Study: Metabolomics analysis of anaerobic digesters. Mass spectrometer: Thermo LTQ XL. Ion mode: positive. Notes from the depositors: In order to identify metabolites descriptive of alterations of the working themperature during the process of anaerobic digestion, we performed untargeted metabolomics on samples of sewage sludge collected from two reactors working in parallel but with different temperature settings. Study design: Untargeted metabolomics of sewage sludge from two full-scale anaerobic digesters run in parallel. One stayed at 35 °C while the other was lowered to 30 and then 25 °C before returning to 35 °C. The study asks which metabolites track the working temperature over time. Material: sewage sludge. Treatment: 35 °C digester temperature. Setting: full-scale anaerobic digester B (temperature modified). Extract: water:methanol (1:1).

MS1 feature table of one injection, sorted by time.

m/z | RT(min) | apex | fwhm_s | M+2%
164.106 | 10.28 | 7.4e4 | 4 | -
164.116 | 10.28 | 4.6e4 | 12 | -
364.091 | 10.28 | 4.1e4 | 33 | -
146.093 | 10.28 | 3.5e4 | 4 | -
289.113 | 10.28 | 3.1e4 | 23 | -
164.049 | 10.28 | 2.6e4 | 25 | -
114.091 | 10.28 | 2.0e4 | 13 | -
150.094 | 10.28 | 2.0e4 | 26 | -
164.120 | 10.28 | 1.9e4 | 13 | -
305.087 | 10.28 | 1.8e4 | 15 | -
146.099 | 10.28 | 1.8e4 | 26 | -
158.012 | 10.28 | 1.6e4 | 22 | -
402.047 | 10.28 | 1.2e4 | 11 | -
100.112 | 10.28 | 8.6e3 | 5 | -
178.125 | 10.29 | 5.1e4 | 24 | -
242.087 | 10.29 | 4.4e4 | 14 | -
212.087 | 10.29 | 3.6e4 | 25 | -
164.119 | 10.29 | 3.3e4 | 19 | -
286.129 | 10.29 | 2.5e4 | 19 | -
384.081 | 10.29 | 2.2e4 | 17 | -
581.701 | 10.29 | 2.0e4 | 18 | -
286.132 | 10.29 | 1.9e4 | 10 | -
201.026 | 10.29 | 1.6e4 | 14 | -
99.091 | 10.29 | 1.6e4 | 19 | -
164.124 | 10.29 | 1.3e4 | 12 | -
196.917 | 10.29 | 1.2e4 | 11 | -
268.083 | 10.29 | 1.1e4 | 11 | -
196.952 | 10.31 | 2.0e4 | 13 | -
164.080 | 10.31 | 1.4e4 | 33 | -
596.377 | 10.31 | 1.4e4 | 13 | -
164.140 | 10.31 | 1.4e4 | 13 | -
391.284 | 10.31 | 1.1e4 | 11 | -
286.044 | 10.31 | 1.1e4 | 11 | -
77.071 | 10.31 | 1.0e4 | 10 | -
458.636 | 10.32 | 2.3e4 | 8 | -
611.173 | 10.32 | 2.0e4 | 9 | -
81.988 | 10.32 | 2.0e4 | 19 | -
237.944 | 10.32 | 1.8e4 | 19 | -
207.159 | 10.32 | 1.5e4 | 13 | -
611.053 | 10.32 | 1.2e4 | 8 | -
574.004 | 10.32 | 1.0e4 | 5 | -
75.099 | 10.32 | 9.3e3 | 6 | -
246.206 | 10.33 | 2.9e4 | 21 | -
363.006 | 10.33 | 1.8e4 | 18 | -
130.160 | 10.33 | 1.3e4 | 6 | -
286.183 | 10.33 | 1.0e4 | 6 | -
199.039 | 10.35 | 2.1e4 | 18 | -
164.121 | 10.35 | 1.5e4 | 9 | -
286.142 | 10.35 | 9.8e3 | 6 | -
123.091 | 10.36 | 1.3e5 | 20 | -
181.028 | 10.36 | 7.3e4 | 19 | -
158.996 | 10.36 | 3.3e4 | 19 | -
136.940 | 10.36 | 2.7e4 | 15 | -
594.201 | 10.36 | 2.0e4 | 14 | -
572.359 | 10.36 | 1.8e4 | 6 | -
459.138 | 10.36 | 1.3e4 | 8 | -
297.159 | 10.39 | 2.6e5 | 4 | -
402.208 | 10.39 | 2.2e4 | 4 | -
239.098 | 10.41 | 6.1e4 | 11 | -
524.212 | 10.41 | 3.7e4 | 4 | -
562.168 | 10.41 | 2.8e4 | 5 | -
506.202 | 10.41 | 2.6e4 | 6 | -
546.194 | 10.42 | 1.8e5 | 4 | -
477.205 | 10.42 | 1.3e5 | 8 | -
242.284 | 10.42 | 4.0e4 | 31 | -
541.166 | 10.42 | 3.5e4 | 4 | -
499.186 | 10.44 | 1.8e5 | 7 | -
90.055 | 10.44 | 2.1e4 | 5 | -
419.277 | 10.44 | 1.4e4 | 4 | -
611.386 | 10.44 | 1.2e4 | 5 | -
299.044 | 10.45 | 1.7e5 | 6 | -
521.168 | 10.45 | 7.0e4 | 8 | -
180.978 | 10.45 | 6.1e4 | 12 | -
240.104 | 10.45 | 5.1e4 | 9 | -
386.073 | 10.45 | 2.3e4 | 7 | -
563.148 | 10.45 | 1.7e4 | 4 | -
585.130 | 10.45 | 1.3e4 | 5 | -
214.083 | 10.45 | 1.2e4 | 24 | -
120.966 | 10.47 | 3.0e5 | 13 | -
593.201 | 10.47 | 2.4e5 | 4 | -
568.176 | 10.47 | 1.4e5 | 5 | -
140.068 | 10.47 | 8.6e4 | 9 | -
450.649 | 10.47 | 3.6e4 | 15 | -
359.056 | 10.47 | 1.8e4 | 4 | -
327.045 | 10.47 | 1.8e4 | 42 | -
584.149 | 10.47 | 1.2e4 | 4 | -
239.101 | 10.48 | 1.2e5 | 8 | -
381.047 | 10.48 | 3.3e4 | 7 | -
242.105 | 10.48 | 3.1e4 | 9 | -
239.120 | 10.48 | 2.6e4 | 7 | -
341.028 | 10.48 | 2.5e4 | 8 | -
134.018 | 10.48 | 2.3e4 | 10 | -
239.111 | 10.50 | 9.9e4 | 11 | -
261.095 | 10.50 | 6.1e4 | 9 | -
543.149 | 10.50 | 4.9e4 | 10 | -
222.005 | 10.50 | 2.5e4 | 16 | -
590.157 | 10.50 | 2.4e4 | 12 | -
239.092 | 10.50 | 2.3e4 | 10 | -
122.964 | 10.50 | 2.1e4 | 6 | -
261.079 | 10.50 | 1.8e4 | 6 | -
261.210 | 10.50 | 1.3e4 | 6 | -
347.032 | 10.51 | 8.2e4 | 11 | -
261.092 | 10.51 | 6.9e4 | 12 | -
262.084 | 10.51 | 3.2e4 | 9 | -
625.154 | 10.51 | 3.1e4 | 8 | -
146.094 | 10.51 | 2.6e4 | 11 | -
264.086 | 10.51 | 1.5e4 | 5 | -
180.987 | 10.51 | 1.5e4 | 8 | -
261.081 | 10.53 | 3.1e4 | 12 | -
447.076 | 10.54 | 3.2e5 | 10 | -
104.981 | 10.54 | 3.3e4 | 25 | -
263.092 | 10.54 | 3.1e4 | 10 | -
495.089 | 10.54 | 2.0e4 | 8 | -
529.078 | 10.55 | 1.6e5 | 11 | -
261.084 | 10.55 | 6.6e4 | 6 | -
239.102 | 10.55 | 6.0e4 | 6 | -
173.787 | 10.55 | 1.6e4 | 5 | -
611.081 | 10.57 | 7.1e4 | 14 | -
82.945 | 10.57 | 3.7e4 | 10 | -
106.996 | 10.58 | 6.9e4 | 22 | -
369.014 | 10.58 | 3.7e4 | 18 | -
367.068 | 10.58 | 3.6e4 | 10 | -
693.087 | 10.58 | 3.5e4 | 15 | -
414.078 | 10.58 | 2.9e4 | 9 | -
775.090 | 10.58 | 2.4e4 | 11 | -
283.050 | 10.58 | 2.4e4 | 10 | -
269.004 | 10.60 | 1.1e5 | 7 | -
187.032 | 10.60 | 3.2e4 | 11 | -
351.009 | 10.60 | 2.7e4 | 8 | -
172.980 | 10.60 | 2.6e4 | 16 | -
268.977 | 10.61 | 2.5e4 | 6 | -
392.096 | 10.61 | 2.4e4 | 9 | -
311.095 | 10.61 | 2.1e4 | 5 | -
62.981 | 10.61 | 2.0e4 | 9 | -
104.984 | 10.64 | 6.3e4 | 8 | -
186.973 | 10.64 | 2.5e4 | 10 | -
186.921 | 10.66 | 4.3e4 | 31 | -
268.985 | 10.66 | 3.6e4 | 7 | -
406.072 | 10.66 | 2.0e4 | 12 | -
268.935 | 10.67 | 2.7e4 | 15 | -
269.062 | 10.67 | 2.5e4 | 12 | -
679.015 | 10.68 | 1.2e5 | 22 | -
761.018 | 10.68 | 5.6e4 | 15 | -
353.005 | 10.68 | 4.2e4 | 22 | -
61.310 | 10.68 | 3.0e4 | 22 | -
194.737 | 10.68 | 2.2e4 | 21 | -
142.938 | 10.68 | 2.1e4 | 6 | -
123.091 | 10.68 | 1.8e4 | 8 | -
188.999 | 10.70 | 9.8e4 | 25 | -
82.026 | 10.70 | 8.8e4 | 33 | -
64.030 | 10.70 | 3.7e4 | 45 | -
66.150 | 10.70 | 2.3e4 | 57 | -
597.010 | 10.71 | 2.8e5 | 23 | -
104.976 | 10.71 | 7.5e4 | 4 | -
104.986 | 10.71 | 6.2e4 | 18 | -
105.004 | 10.71 | 3.0e4 | 17 | -
104.967 | 10.71 | 1.8e4 | 15 | -
254.983 | 10.73 | 4.0e4 | 23 | -
106.045 | 10.73 | 1.8e4 | 5 | -
186.991 | 10.74 | 2.0e5 | 3 | -
352.005 | 10.74 | 1.9e5 | 25 | -
187.006 | 10.74 | 4.4e4 | 24 | -
413.084 | 10.74 | 3.1e4 | 21 | -
495.086 | 10.74 | 2.2e4 | 8 | -
204.967 | 10.74 | 1.5e4 | 9 | -
186.999 | 10.76 | 3.0e5 | 19 | -
268.992 | 10.76 | 1.8e5 | 10 | -
269.006 | 10.76 | 1.8e5 | 7 | -
269.004 | 10.76 | 1.5e5 | 22 | -
268.991 | 10.76 | 1.4e5 | 16 | -
434.008 | 10.76 | 1.2e5 | 26 | -
268.987 | 10.76 | 5.3e4 | 13 | -
308.103 | 10.76 | 5.2e4 | 19 | -
165.016 | 10.76 | 5.0e4 | 10 | -
351.010 | 10.76 | 4.6e4 | 23 | -
268.983 | 10.76 | 4.0e4 | 8 | -
268.870 | 10.76 | 2.4e4 | 27 | -
330.060 | 10.76 | 2.2e4 | 18 | -
326.067 | 10.77 | 2.8e4 | 9 | -
128.953 | 10.79 | 4.0e4 | 51 | -
326.957 | 10.80 | 4.1e4 | 37 | -
62.981 | 10.80 | 2.5e4 | 30 | -
584.984 | 10.80 | 2.5e4 | 10 | -
286.971 | 10.80 | 1.8e4 | 9 | -
146.018 | 10.81 | 3.6e5 | 37 | -
166.016 | 10.81 | 7.0e4 | 32 | -
64.013 | 10.81 | 3.9e4 | 13 | -
65.012 | 10.81 | 2.6e4 | 32 | -
90.976 | 10.81 | 2.4e4 | 40 | -
186.978 | 10.83 | 3.0e4 | 28 | -
165.010 | 10.83 | 2.4e4 | 29 | -
186.998 | 10.84 | 2.0e5 | 28 | -
268.992 | 10.84 | 1.0e5 | 11 | -
492.933 | 10.84 | 3.0e4 | 14 | -
165.017 | 10.84 | 3.0e4 | 9 | -
325.073 | 10.84 | 2.9e4 | 25 | -
164.029 | 10.84 | 2.6e4 | 6 | -
374.962 | 10.84 | 2.5e4 | 24 | -
194.738 | 10.84 | 2.1e4 | 10 | -
246.923 | 10.86 | 1.4e5 | 13 | -
186.974 | 10.86 | 4.7e4 | 12 | -
121.974 | 10.86 | 1.8e4 | 10 | -
120.966 | 10.87 | 2.6e5 | 11 | -
408.960 | 10.87 | 3.4e4 | 17 | -
61.310 | 10.87 | 2.4e4 | 5 | -
530.982 | 10.87 | 2.2e4 | 15 | -
93.808 | 10.87 | 1.6e4 | 16 | -
104.989 | 10.89 | 1.8e5 | 6 | -
80.948 | 10.89 | 1.3e5 | 40 | -
328.927 | 10.89 | 1.1e5 | 14 | -
187.002 | 10.89 | 8.4e4 | 15 | -
410.930 | 10.89 | 6.1e4 | 12 | -
162.950 | 10.89 | 5.7e4 | 32 | -
226.988 | 10.89 | 5.2e4 | 28 | -
448.979 | 10.89 | 4.7e4 | 25 | -
269.009 | 10.89 | 4.6e4 | 17 | -
292.959 | 10.89 | 3.4e4 | 53 | -
508.990 | 10.89 | 3.2e4 | 29 | -
761.018 | 10.89 | 2.8e4 | 15 | -
386.073 | 10.89 | 1.7e4 | 9 | -
204.967 | 10.89 | 1.5e4 | 17 | -
164.920 | 10.90 | 2.4e5 | 12 | -
142.938 | 10.90 | 2.3e5 | 13 | -
287.116 | 10.90 | 9.1e4 | 14 | -
463.626 | 10.90 | 5.1e4 | 14 | -
369.014 | 10.90 | 2.2e4 | 12 | -
332.074 | 10.92 | 5.3e4 | 10 | -
391.103 | 10.92 | 4.5e4 | 44 | -
413.085 | 10.92 | 3.2e4 | 21 | -
577.090 | 10.92 | 1.8e4 | 15 | -
186.970 | 10.92 | 1.6e4 | 8 | -
392.095 | 10.93 | 2.6e4 | 42 | -
104.969 | 10.93 | 2.6e4 | 21 | -
105.016 | 10.93 | 2.2e4 | 24 | -
105.117 | 10.93 | 2.0e4 | 15 | -
244.954 | 10.94 | 1.2e5 | 51 | -
105.000 | 10.94 | 5.7e4 | 8 | -
268.978 | 10.94 | 3.2e4 | 28 | -
180.987 | 10.94 | 1.9e4 | 7 | -
105.122 | 10.94 | 1.4e4 | 5 | -
165.113 | 10.96 | 3.7e4 | 7 | -
426.987 | 10.96 | 3.2e4 | 40 | -
598.174 | 10.97 | 2.2e4 | 17 | -
164.029 | 10.99 | 1.9e4 | 23 | -
444.129 | 11.00 | 1.9e4 | 10 | -
287.116 | 11.02 | 1.2e5 | 9 | -
269.013 | 11.02 | 2.5e4 | 6 | -
286.970 | 11.02 | 1.7e4 | 13 | -
115.087 | 11.02 | 1.1e4 | 5 | -
104.979 | 11.03 | 3.4e4 | 33 | -
64.021 | 11.03 | 1.2e4 | 11 | -
331.081 | 11.05 | 7.5e4 | 14 | -
105.023 | 11.05 | 6.4e4 | 21 | -
104.997 | 11.05 | 5.5e4 | 5 | -
451.646 | 11.05 | 1.9e4 | 6 | -
106.971 | 11.05 | 1.8e4 | 13 | -
114.091 | 11.05 | 1.3e4 | 7 | -
309.099 | 11.06 | 2.9e5 | 33 | -
82.026 | 11.06 | 7.1e4 | 19 | -
246.951 | 11.06 | 3.7e4 | 41 | -
414.077 | 11.06 | 2.6e4 | 45 | -
106.996 | 11.07 | 4.4e4 | 36 | -
187.007 | 11.07 | 2.3e4 | 12 | -
285.976 | 11.07 | 2.1e4 | 10 | -
173.787 | 11.07 | 1.5e4 | 39 | -
658.091 | 11.09 | 4.0e4 | 6 | -
471.614 | 11.09 | 2.5e4 | 11 | -
530.981 | 11.09 | 2.2e4 | 8 | -
330.083 | 11.09 | 2.0e4 | 10 | -
187.032 | 11.09 | 1.9e4 | 7 | -
308.079 | 11.09 | 1.7e4 | 6 | -
79.989 | 11.10 | 2.3e5 | 18 | -
331.081 | 11.10 | 9.3e4 | 16 | -
194.738 | 11.10 | 1.5e4 | 38 | -
64.016 | 11.12 | 1.4e5 | 6 | -
452.636 | 11.12 | 5.2e4 | 6 | -
412.582 | 11.12 | 2.3e4 | 24 | -
268.977 | 11.12 | 1.8e4 | 6 | -
64.023 | 11.12 | 1.8e4 | 6 | -
576.086 | 11.13 | 8.0e4 | 33 | -
524.623 | 11.13 | 4.0e4 | 24 | -
186.975 | 11.13 | 2.5e4 | 10 | -
464.124 | 11.13 | 2.3e4 | 7 | -
186.958 | 11.13 | 1.9e4 | 19 | -
320.094 | 11.13 | 1.7e4 | 10 | -
325.073 | 11.15 | 3.5e4 | 17 | -
330.059 | 11.15 | 2.8e4 | 14 | -
198.185 | 11.15 | 1.6e4 | 12 | -
453.083 | 11.16 | 4.6e4 | 31 | -
443.628 | 11.16 | 3.4e4 | 33 | -
240.109 | 11.16 | 2.0e4 | 22 | -
99.360 | 11.16 | 1.9e4 | 9 | -
453.136 | 11.18 | 4.0e4 | 10 | -
286.107 | 11.18 | 2.9e4 | 10 | -
390.099 | 11.19 | 3.4e5 | 53 | -
494.083 | 11.19 | 2.0e5 | 49 | -
287.116 | 11.19 | 1.7e5 | 10 | -
74.096 | 11.19 | 1.1e5 | 27 | -
615.184 | 11.19 | 5.4e4 | 20 | -
484.123 | 11.19 | 3.4e4 | 29 | -
240.999 | 11.19 | 3.3e4 | 26 | -
278.921 | 11.19 | 1.4e4 | 10 | -
463.625 | 11.21 | 6.9e4 | 26 | -
308.087 | 11.21 | 6.2e4 | 13 | -
413.085 | 11.21 | 3.6e4 | 18 | -
64.023 | 11.21 | 2.4e4 | 4 | -
93.809 | 11.21 | 1.4e4 | 7 | -
697.188 | 11.21 | 1.4e4 | 7 | -
332.074 | 11.22 | 5.5e4 | 31 | -
104.976 | 11.22 | 4.0e4 | 6 | -
308.105 | 11.22 | 3.8e4 | 15 | -
308.078 | 11.22 | 2.5e4 | 19 | -
607.127 | 11.22 | 1.6e4 | 4 | -
165.109 | 11.23 | 4.6e4 | 19 | -
388.036 | 11.23 | 1.8e4 | 4 | -
158.996 | 11.23 | 1.2e4 | 7 | -
535.085 | 11.25 | 3.1e4 | 19 | -
328.927 | 11.26 | 1.9e4 | 6 | -
308.103 | 11.28 | 7.2e4 | 24 | -
308.089 | 11.28 | 7.0e4 | 7 | -
483.622 | 11.28 | 6.5e4 | 22 | -
268.993 | 11.28 | 5.2e4 | 10 | -
565.624 | 11.28 | 2.4e4 | 10 | -
391.097 | 11.28 | 2.1e4 | 5 | -
593.703 | 11.28 | 1.8e4 | 10 | -
444.128 | 11.28 | 1.8e4 | 12 | -
287.116 | 11.29 | 2.4e5 | 5 | -
344.984 | 11.29 | 9.9e4 | 50 | -
82.026 | 11.29 | 6.2e4 | 18 | -
679.177 | 11.29 | 2.1e4 | 9 | -
525.125 | 11.29 | 1.8e4 | 5 | -
308.115 | 11.29 | 1.8e4 | 6 | -
73.707 | 11.29 | 1.3e4 | 12 | -
452.634 | 11.31 | 7.9e4 | 34 | -
594.204 | 11.31 | 6.5e4 | 34 | -
268.096 | 11.31 | 5.4e4 | 14 | -
331.077 | 11.31 | 4.0e4 | 7 | -
495.087 | 11.31 | 3.4e4 | 10 | -
82.945 | 11.31 | 2.9e4 | 10 | -
164.948 | 11.31 | 1.3e4 | 11 | -
310.099 | 11.32 | 4.6e4 | 21 | -
371.079 | 11.32 | 2.9e4 | 29 | -
204.141 | 11.32 | 2.9e4 | 27 | -
510.057 | 11.32 | 1.9e4 | 7 | -
460.622 | 11.32 | 1.7e4 | 6 | -
308.018 | 11.32 | 1.6e4 | 7 | -
121.974 | 11.32 | 1.3e4 | 14 | -
325.073 | 11.34 | 4.9e4 | 14 | -
448.979 | 11.34 | 2.9e4 | 13 | -
285.975 | 11.34 | 1.7e4 | 6 | -
105.003 | 11.34 | 1.3e4 | 10 | -
325.072 | 11.35 | 5.3e4 | 12 | -
332.081 | 11.35 | 1.2e4 | 12 | -
453.633 | 11.37 | 3.6e4 | 13 | -
106.971 | 11.37 | 2.5e4 | 14 | -
64.023 | 11.37 | 1.6e4 | 8 | -
289.112 | 11.37 | 1.6e4 | 15 | -
151.096 | 11.37 | 1.2e4 | 11 | -
262.981 | 11.38 | 8.4e4 | 91 | -
597.172 | 11.38 | 6.4e4 | 28 | -
586.182 | 11.38 | 3.7e4 | 26 | -
330.062 | 11.38 | 2.4e4 | 21 | -
311.095 | 11.38 | 2.4e4 | 44 | -
471.613 | 11.38 | 1.8e4 | 7 | -
472.632 | 11.38 | 1.6e4 | 6 | -
414.082 | 11.38 | 1.5e4 | 8 | -
218.033 | 11.38 | 1.4e4 | 6 | -
595.198 | 11.39 | 5.7e4 | 7 | -
366.054 | 11.39 | 3.9e4 | 39 | -
64.008 | 11.39 | 1.9e4 | 14 | -
278.921 | 11.39 | 1.5e4 | 4 | -
611.171 | 11.39 | 1.4e4 | 10 | -
64.017 | 11.41 | 7.6e4 | 5 | -
186.991 | 11.41 | 5.3e4 | 10 | -
413.085 | 11.41 | 2.9e4 | 18 | -
114.091 | 11.41 | 1.4e4 | 11 | -
286.124 | 11.42 | 1.4e4 | 7 | -
366.975 | 11.44 | 7.5e4 | 71 | -
594.205 | 11.44 | 5.3e4 | 13 | -
308.089 | 11.45 | 8.0e4 | 16 | -
286.107 | 11.45 | 5.7e4 | 22 | -
286.105 | 11.45 | 4.2e4 | 16 | -
82.945 | 11.45 | 3.2e4 | 10 | -
586.682 | 11.45 | 2.4e4 | 8 | -
131.162 | 11.45 | 2.2e4 | 13 | -
164.106 | 11.45 | 2.0e4 | 11 | -
389.213 | 11.45 | 1.7e4 | 12 | -
214.083 | 11.45 | 1.4e4 | 10 | -
452.148 | 11.45 | 1.4e4 | 6 | -
307.939 | 11.45 | 1.3e4 | 14 | -
77.071 | 11.45 | 1.2e4 | 10 | -
284.972 | 11.47 | 2.5e5 | 68 | -
80.948 | 11.47 | 6.5e4 | 21 | -
331.080 | 11.47 | 4.7e4 | 4 | -
288.117 | 11.47 | 3.4e4 | 18 | -
121.974 | 11.47 | 1.7e4 | 16 | -
266.157 | 11.47 | 1.7e4 | 21 | -
286.099 | 11.47 | 1.4e4 | 6 | -
118.086 | 11.47 | 8.5e3 | 9 | -
260.928 | 11.48 | 2.4e4 | 5 | -
